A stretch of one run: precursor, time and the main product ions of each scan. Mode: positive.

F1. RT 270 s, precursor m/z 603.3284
major, >50%: m/z 349.139, 345.238
moderate, 10-50%: m/z 125.057, 243.172, 327.155, 346.239, 259.093
minor, <10%: m/z 297.111, 177.053, 81.030, 350.149, 281.068, 328.158, 491.144, 409.126, 175.112, 181.050, 230.085, 258.074, 453.148, 209.129, 356.144, 559.113, 386.140, 524.232, 355.672, 275.076, 460.217

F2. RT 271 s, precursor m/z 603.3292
major, >50%: m/z 349.142
moderate, 10-50%: m/z 345.243, 243.170, 281.075, 81.030, 125.057, 327.161, 491.141, 346.241
minor, <10%: m/z 350.146, 223.089, 386.107, 261.180, 123.044, 213.053, 175.036, 177.054, 538.250, 601.211, 601.310, 349.057, 262.102, 291.062, 95.084, 163.151, 102.938, 395.090, 410.890

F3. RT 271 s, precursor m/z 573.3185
major, >50%: m/z 345.238, 349.141
moderate, 10-50%: m/z 243.170, 346.244, 81.031, 125.056, 571.308, 259.097
minor, <10%: m/z 244.171, 229.082, 571.217, 327.129, 414.220, 349.064, 183.107, 299.151, 559.107, 198.241, 437.222, 280.137, 137.061, 379.062, 422.148, 523.016, 126.060, 169.062, 243.129, 427.219

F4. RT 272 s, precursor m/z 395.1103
major, >50%: m/z 395.112
moderate, 10-50%: m/z 365.060
minor, <10%: m/z 290.081, 229.100, 281.076, 127.039, 393.205, 393.297, 386.115, 150.066, 174.965, 366.068, 265.082, 312.105, 299.079, 301.007, 349.058, 179.072, 300.339, 363.073, 306.185, 344.185, 237.151, 239.109, 256.069, 307.056, 105.069, 117.033

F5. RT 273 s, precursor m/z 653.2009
major, >50%: m/z 395.111
moderate, 10-50%: m/z 411.108, 396.115
minor, <10%: m/z 365.064, 651.226, 386.110, 426.147, 379.137, 259.094, 327.129, 327.156, 176.050, 412.134, 397.096, 309.077, 312.094, 298.095, 401.413, 335.261, 435.145, 83.058, 131.081, 319.058, 328.101, 412.111, 285.039, 393.312, 402.066

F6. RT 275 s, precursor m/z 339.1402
major, >50%: m/z 339.141
moderate, 10-50%: m/z 315.117
minor, <10%: m/z 337.101, 203.182, 163.075, 282.088, 320.083, 296.078, 306.114, 141.068, 286.099, 123.044, 318.046, 308.090, 335.084, 196.081, 259.102, 277.084, 327.155, 129.071, 220.090, 99.040, 242.081, 281.085, 276.092, 203.085, 222.031, 283.105

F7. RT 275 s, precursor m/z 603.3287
major, >50%: m/z 349.139, 345.238, 243.173
moderate, 10-50%: m/z 125.058, 346.246, 81.030, 275.160, 386.107, 259.095, 350.149, 229.092
minor, <10%: m/z 183.098, 281.180, 175.146, 244.175, 491.138, 177.052, 327.163, 174.052, 264.087, 555.200, 429.693, 439.060, 327.128, 339.133, 186.098, 115.957, 274.070

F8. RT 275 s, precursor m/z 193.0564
major, >50%: m/z 170.042, 152.028, 143.025
moderate, 10-50%: m/z 161.036, 185.060, 142.994, 135.068, 128.063, 181.061, 117.068, 170.195, 137.069, 190.055, 176.084, 184.051, 138.133, 152.939
minor, <10%: m/z 116.968

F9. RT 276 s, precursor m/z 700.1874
major, >50%: m/z 229.085
moderate, 10-50%: m/z 272.055, 700.186, 273.059, 244.057, 230.089
minor, <10%: m/z 656.209, 175.039, 245.060, 452.135, 270.071, 434.125, 476.135, 231.096, 187.037, 453.135, 216.065, 583.276, 146.959, 159.078, 274.066, 474.215, 157.101, 480.095, 442.202, 297.073, 652.131, 490.708

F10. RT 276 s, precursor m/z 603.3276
major, >50%: m/z 349.139, 345.239
moderate, 10-50%: m/z 243.171, 81.031, 386.109, 346.242
minor, <10%: m/z 125.053, 327.158, 275.160, 229.090, 327.133, 243.102, 107.085, 491.144, 281.077, 183.099, 178.060, 325.041, 350.146, 80.057, 377.101, 480.230, 193.036, 327.202, 345.185, 491.655, 261.186, 545.206

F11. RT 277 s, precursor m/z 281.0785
major, >50%: m/z 281.079
minor, <10%: m/z 279.160, 266.059, 253.165, 258.093, 203.065, 116.068, 103.983, 214.084, 229.088, 208.080, 128.062, 219.060, 162.133, 184.975, 226.988, 169.065, 198.100, 160.102, 174.100

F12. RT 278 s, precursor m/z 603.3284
major, >50%: m/z 349.140, 345.239
moderate, 10-50%: m/z 346.244, 243.171, 125.056, 281.075, 350.149, 327.160, 229.083, 81.029
minor, <10%: m/z 239.069, 123.118, 282.082, 386.130, 183.100, 328.156, 343.165, 285.043, 259.092, 345.288, 601.297, 127.077, 221.132, 328.181, 377.096, 189.046, 428.667, 166.976

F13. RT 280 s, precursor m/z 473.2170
major, >50%: m/z 229.085, 473.218
moderate, 10-50%: m/z 471.200, 245.122, 189.055, 243.098, 367.191, 341.214, 369.205, 425.201, 293.189, 161.059, 253.138, 413.204, 246.119, 175.038, 183.088, 155.083, 455.204, 148.941, 395.180, 321.198
minor, <10%: m/z 426.178, 231.103, 257.062, 159.032, 307.033, 427.221

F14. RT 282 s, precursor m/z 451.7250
major, >50%: m/z 451.724
minor, <10%: m/z 437.736, 345.671, 438.232, 352.678, 346.172, 316.168, 315.140, 315.668, 388.700, 346.675, 304.149, 402.201, 252.135, 229.084, 310.147, 407.200, 443.223, 259.117, 227.047, 296.132, 389.199, 110.096, 408.480, 353.182, 403.710, 395.151, 354.104

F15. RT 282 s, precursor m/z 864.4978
major, >50%: m/z 864.499
moderate, 10-50%: m/z 337.188, 521.310, 266.149, 450.274, 169.096, 217.136, 422.276, 309.192, 240.133, 195.113, 245.129
minor, <10%: m/z 325.221, 259.100, 818.381, 765.421, 338.189, 493.306, 522.321, 802.416, 283.177, 229.087, 408.225, 424.251, 836.497, 621.378, 451.276, 126.055

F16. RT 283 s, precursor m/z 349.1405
major, >50%: m/z 349.138
moderate, 10-50%: m/z 194.115
minor, <10%: m/z 120.079, 195.122, 119.087, 243.071, 191.074, 169.106, 323.068, 128.104, 156.103, 275.045, 187.108, 324.075, 123.037, 259.102, 89.961, 140.986, 307.124, 318.076, 234.082, 131.048, 245.081, 271.051, 333.261, 347.113, 314.067, 85.065

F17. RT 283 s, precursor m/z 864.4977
major, >50%: m/z 864.498
moderate, 10-50%: m/z 337.189, 818.390, 266.150, 819.389, 521.308, 240.133, 169.096, 245.128, 409.696, 450.268, 309.192
minor, <10%: m/z 620.377, 802.420, 820.398, 195.114, 120.080, 522.313, 422.274, 217.134, 338.184, 451.276, 581.303, 493.314, 592.378, 694.388, 621.368, 185.127

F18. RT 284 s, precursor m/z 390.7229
major, >50%: m/z 86.095
moderate, 10-50%: m/z 256.144, 284.137, 159.091, 349.141, 200.106
minor, <10%: m/z 257.149, 129.067, 355.205, 125.070, 130.064, 268.163, 271.137, 199.181, 187.083, 313.168, 384.211, 155.080, 168.079, 285.143, 169.095, 272.134, 182.088, 301.165, 311.206, 291.173, 371.217, 297.160

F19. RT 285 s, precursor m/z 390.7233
major, >50%: m/z 86.095
moderate, 10-50%: m/z 284.140, 349.141, 256.146, 200.101, 326.694
minor, <10%: m/z 159.091, 125.073, 350.147, 155.080, 313.193, 327.200, 378.216, 187.081, 183.149, 169.073, 298.988, 312.164, 389.128, 242.160, 368.110, 272.174, 165.052, 172.106, 266.157, 265.093, 266.064, 286.087

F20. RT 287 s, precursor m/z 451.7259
major, >50%: m/z 451.726
minor, <10%: m/z 437.733, 345.668, 386.196, 443.177, 225.108, 331.167, 438.213, 353.176, 187.037, 223.097, 380.694, 385.201, 229.089, 402.208, 259.121, 401.696, 249.151, 409.694, 366.678, 249.077, 322.120, 215.084, 250.099, 384.150, 389.202, 177.061, 206.074

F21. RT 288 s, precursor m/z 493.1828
major, >50%: m/z 493.186
moderate, 10-50%: m/z 265.085, 267.097
minor, <10%: m/z 266.086, 251.068, 165.087, 267.051, 477.678, 389.160, 470.178, 246.091, 273.065, 143.092, 470.060, 245.134, 263.061, 422.255, 250.176, 280.172, 477.303, 97.060, 109.065, 167.069, 205.084, 261.090, 390.669, 207.043, 272.062

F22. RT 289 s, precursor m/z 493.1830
major, >50%: m/z 493.185
moderate, 10-50%: m/z 265.080, 267.098, 266.087, 244.059, 272.054
minor, <10%: m/z 386.105, 229.091, 251.071, 259.097, 273.057, 287.133, 241.045, 267.186, 209.128, 282.081, 167.075, 274.073, 262.154, 163.033, 281.080, 135.009, 185.917, 233.108, 312.101, 472.207, 168.070, 234.151

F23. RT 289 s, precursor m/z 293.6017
major, >50%: m/z 251.067
moderate, 10-50%: m/z 252.072, 269.077, 282.094, 270.087
minor, <10%: m/z 290.087, 230.097, 180.075, 228.071, 131.083, 264.062, 213.125, 223.080, 272.082, 133.097, 273.094, 209.141, 161.136, 211.096, 227.077, 128.986, 216.076, 226.941, 287.144, 95.040, 139.014, 165.039, 259.092

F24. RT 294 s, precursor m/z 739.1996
major, >50%: m/z 395.110
moderate, 10-50%: m/z 396.116
minor, <10%: m/z 365.099, 365.063, 272.052, 244.060, 251.068, 397.115, 366.098, 367.087, 366.070, 658.173, 380.084, 413.125, 165.090, 207.073, 258.083

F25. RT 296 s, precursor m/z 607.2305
major, >50%: m/z 349.140
moderate, 10-50%: m/z 350.143, 281.079, 337.107, 365.097
minor, <10%: m/z 243.170, 491.144, 308.088, 81.031, 346.246, 345.239, 244.175, 366.112, 352.156, 283.119, 290.080, 379.104, 282.078, 301.067, 125.058, 257.059, 303.077, 604.145, 229.087, 301.100, 227.076, 351.154, 372.111

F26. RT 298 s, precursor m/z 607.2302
major, >50%: m/z 349.140
moderate, 10-50%: m/z 350.143, 386.109, 346.245, 345.241
minor, <10%: m/z 243.174, 371.102, 281.081, 491.141, 377.107, 229.082, 384.107, 494.144, 313.147, 243.095, 383.068, 285.050, 346.200, 81.029, 214.068, 244.180, 498.163, 286.069, 399.184, 143.073, 408.120, 378.108, 175.043

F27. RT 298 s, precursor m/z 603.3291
major, >50%: m/z 349.141, 345.239
moderate, 10-50%: m/z 243.171, 81.030, 350.143, 346.245, 327.158, 229.088, 259.092, 274.075, 281.082, 378.119
minor, <10%: m/z 491.141, 257.066, 125.056, 133.097, 280.121, 244.167, 290.078, 251.065, 260.098, 267.034, 264.067, 351.041, 353.117, 371.160, 161.037, 248.077

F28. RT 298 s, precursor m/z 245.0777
major, >50%: m/z 245.080, 189.054
moderate, 10-50%: m/z 131.048, 190.060
minor, <10%: m/z 229.083, 187.038, 219.077, 132.052, 159.042, 201.056, 199.076, 161.060, 203.072, 214.058, 160.049, 183.055, 176.040, 177.054, 210.078, 210.218, 226.007, 207.137, 168.031, 188.042, 231.083, 215.072, 191.052, 213.087

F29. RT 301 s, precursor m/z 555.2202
major, >50%: m/z 327.158, 555.225
moderate, 10-50%: m/z 328.169, 259.094, 240.073, 285.118, 404.082, 255.056, 271.097, 441.653, 553.203, 296.122, 159.105, 230.080, 260.092, 288.102, 187.070, 427.736, 507.719, 266.038, 445.146, 530.237, 387.068, 173.096, 436.138, 289.107, 310.067, 111.076

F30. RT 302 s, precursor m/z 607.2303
major, >50%: m/z 349.141
moderate, 10-50%: m/z 350.147, 604.250
minor, <10%: m/z 229.091, 281.079, 603.263, 491.145, 313.137, 605.249, 177.052, 259.093, 386.115, 243.171, 266.071, 345.245, 605.341, 244.173, 346.233, 304.057, 512.157, 303.084, 282.077, 322.106, 339.105, 371.125, 179.061, 81.031, 311.112

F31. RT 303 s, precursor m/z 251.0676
major, >50%: m/z 251.067
minor, <10%: m/z 246.015, 176.043, 82.909, 87.041, 224.110, 249.095, 219.067, 209.993, 195.050, 196.066, 236.145, 178.055, 138.077, 153.015, 204.103, 211.086, 174.019, 194.048, 124.040, 210.076

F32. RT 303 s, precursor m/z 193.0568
major, >50%: m/z 83.072, 135.045, 170.038, 161.035, 193.054
moderate, 10-50%: m/z 152.029, 159.999, 84.960, 146.069, 134.016, 169.062, 157.064, 173.044, 82.059, 136.048, 161.058, 130.981, 84.076, 114.096, 156.034, 89.963, 129.068, 142.021, 159.114
minor, <10%: m/z 159.080, 147.029, 149.020, 178.026

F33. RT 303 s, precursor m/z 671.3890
major, >50%: m/z 349.141, 345.239
moderate, 10-50%: m/z 350.143, 81.030, 411.110
minor, <10%: m/z 427.162, 243.175, 163.142, 325.122, 345.091, 425.135, 656.207, 125.055, 348.172, 227.074, 475.125, 229.085, 450.144, 207.068, 596.034, 351.151, 337.097, 346.251, 669.282, 443.087, 502.321, 235.032, 401.117

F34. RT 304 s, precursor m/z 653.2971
major, >50%: m/z 653.298, 120.080
moderate, 10-50%: m/z 425.119, 146.058, 474.204, 427.139, 426.130, 293.130, 281.165, 325.154, 410.090, 134.096, 386.110, 223.083, 475.209, 326.156, 445.144, 325.121, 329.159
minor, <10%: m/z 279.151, 395.101, 627.189, 118.064, 248.063, 327.154, 190.101, 417.166, 112.989

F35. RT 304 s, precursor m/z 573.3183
major, >50%: m/z 349.140, 345.241
moderate, 10-50%: m/z 346.249, 243.171, 81.030, 125.056
minor, <10%: m/z 350.144, 183.099, 251.065, 343.222, 347.246, 163.143, 229.085, 327.158, 135.115, 361.063, 490.231, 272.053, 348.160, 549.088, 350.078, 257.061, 316.075, 367.173, 400.099, 146.112, 349.049, 457.145

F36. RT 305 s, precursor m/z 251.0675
major, >50%: m/z 251.071
moderate, 10-50%: m/z 83.012
minor, <10%: m/z 195.061, 179.099, 238.089, 176.017, 241.046, 205.032, 219.113, 233.114, 209.121, 211.041, 212.931, 215.022, 217.157, 155.072, 226.028, 146.043, 249.260

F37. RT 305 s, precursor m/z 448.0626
major, >50%: m/z 194.008
moderate, 10-50%: m/z 281.078, 448.064
minor, <10%: m/z 195.011, 196.004, 165.979, 282.083, 283.080, 136.021

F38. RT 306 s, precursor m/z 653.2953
major, >50%: m/z 425.120
moderate, 10-50%: m/z 426.125, 395.071, 410.096, 653.294
minor, <10%: m/z 474.210, 327.158, 427.126, 229.082, 146.059, 397.092, 207.121, 283.114, 388.115, 151.075, 301.113, 380.160, 324.085, 293.126, 417.230, 244.177, 435.126, 272.061, 281.163, 486.150, 263.061, 324.160, 379.222

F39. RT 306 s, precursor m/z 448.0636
major, >50%: m/z 194.009, 281.078
moderate, 10-50%: m/z 448.064, 195.011
minor, <10%: m/z 282.079, 165.976, 196.004, 283.074, 136.018, 88.075

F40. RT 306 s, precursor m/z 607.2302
major, >50%: m/z 349.141
moderate, 10-50%: m/z 350.141, 345.238
minor, <10%: m/z 491.132, 351.153, 346.240, 604.247, 347.248, 125.058, 244.172, 395.117, 282.081, 203.179, 178.060, 386.109, 281.081, 231.098, 285.059, 377.100, 352.070, 605.291, 241.045, 338.097, 387.113, 238.060, 99.045, 177.058, 191.076

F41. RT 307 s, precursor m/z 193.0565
major, >50%: m/z 161.035
moderate, 10-50%: m/z 143.027, 170.038, 152.032, 107.047, 150.101, 152.070, 118.994, 83.075, 153.064, 180.048, 129.069, 172.025, 186.062, 135.043, 151.048, 131.951
minor, <10%: m/z 179.041, 123.038, 162.872

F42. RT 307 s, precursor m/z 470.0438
major, >50%: m/z 229.085, 194.009, 470.048
moderate, 10-50%: m/z 195.013, 243.101, 230.093, 426.132, 368.113, 193.106, 219.072, 178.997, 259.094, 145.029, 189.052, 167.068
minor, <10%: m/z 245.076, 351.197, 349.043, 185.129, 253.051, 349.121, 185.057, 275.069, 427.159, 97.027, 175.036, 188.043, 287.190

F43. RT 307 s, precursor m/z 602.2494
major, >50%: m/z 602.249
moderate, 10-50%: m/z 177.052, 310.109, 345.235, 349.138, 338.103, 243.171
minor, <10%: m/z 514.149, 324.124, 308.053, 488.168, 178.058, 81.031, 284.050, 145.028, 272.066, 324.088, 323.075, 515.147, 125.057, 268.055, 282.071, 327.153, 346.241, 386.112, 296.056, 311.107, 265.149

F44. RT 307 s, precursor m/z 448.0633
major, >50%: m/z 194.008
moderate, 10-50%: m/z 281.077, 448.062, 165.977, 195.010
minor, <10%: m/z 196.005, 282.079, 283.077, 259.092, 225.110, 379.211, 218.120, 139.007, 167.987, 322.186, 331.110

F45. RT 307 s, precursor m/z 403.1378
major, >50%: m/z 403.141, 373.089, 335.121
moderate, 10-50%: m/z 387.110, 369.097, 251.073, 394.102, 401.152, 291.002, 384.123, 80.944, 357.092, 371.107, 181.018, 401.293, 332.053, 355.082, 312.071, 401.121, 334.116, 249.098, 268.070, 213.161, 230.911, 296.982, 374.409, 195.069, 391.104

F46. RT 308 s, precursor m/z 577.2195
major, >50%: m/z 349.139
moderate, 10-50%: m/z 350.144, 346.245, 81.031, 537.197
minor, <10%: m/z 251.067, 252.069, 243.168, 322.149, 345.242, 125.055, 327.169, 464.198, 462.134, 574.101, 177.055, 293.289, 369.175, 287.041, 497.146, 568.113, 156.141, 234.073, 331.125, 359.110, 386.172, 337.783, 460.664

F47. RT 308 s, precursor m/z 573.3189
major, >50%: m/z 349.142, 345.239
moderate, 10-50%: m/z 81.031, 243.175, 346.240, 350.141
minor, <10%: m/z 125.055, 163.145, 279.074, 571.146, 244.173, 327.160, 571.207, 191.025, 203.181, 229.086, 353.117, 293.020, 407.171, 449.179, 292.709, 454.074, 246.111, 304.024, 308.092, 324.021, 472.116, 548.045

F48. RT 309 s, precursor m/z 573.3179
major, >50%: m/z 345.239, 349.141
moderate, 10-50%: m/z 243.173, 125.058, 346.245, 81.029
minor, <10%: m/z 349.066, 379.070, 327.155, 350.148, 81.068, 183.100, 347.243, 147.116, 244.165, 361.061, 107.084, 328.162, 251.071, 163.147, 95.083, 275.069, 571.195, 139.112, 229.027, 259.103, 483.507, 115.035

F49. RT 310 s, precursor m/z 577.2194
major, >50%: m/z 349.141
moderate, 10-50%: m/z 350.145, 244.174, 345.241
minor, <10%: m/z 537.209, 243.172, 346.240, 281.078, 81.032, 229.087, 538.214, 183.113, 177.056, 391.121, 497.215, 374.122, 279.138, 321.146, 347.235, 389.085, 288.149, 125.059, 282.082, 451.139, 474.692, 217.096, 259.169, 236.001

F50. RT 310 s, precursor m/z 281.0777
major, >50%: m/z 281.080
minor, <10%: m/z 217.071, 272.064, 157.022, 129.072, 194.093, 155.028, 152.036, 220.143, 248.132, 263.251, 193.089, 162.034, 226.057, 157.061, 222.155, 257.106, 97.104, 175.036, 235.103, 264.136, 149.130, 223.095, 182.049, 195.052, 240.964, 266.216, 279.127

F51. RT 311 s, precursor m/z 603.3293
major, >50%: m/z 349.140, 345.243
moderate, 10-50%: m/z 243.169, 346.245, 386.110, 350.148, 81.028
minor, <10%: m/z 125.059, 310.100, 338.105, 263.069, 244.177, 328.162, 281.074, 137.061, 267.027, 243.064, 491.141, 177.052, 343.229, 579.097, 327.159, 257.074, 378.120, 178.057, 229.086, 161.133, 247.099

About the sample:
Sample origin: Citrus sinensis
Mass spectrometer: maXis 4G
Preparation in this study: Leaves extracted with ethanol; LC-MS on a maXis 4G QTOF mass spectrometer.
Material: leaf
Extract: ethanol
Method: maXis 4G LC-MS
Dataset: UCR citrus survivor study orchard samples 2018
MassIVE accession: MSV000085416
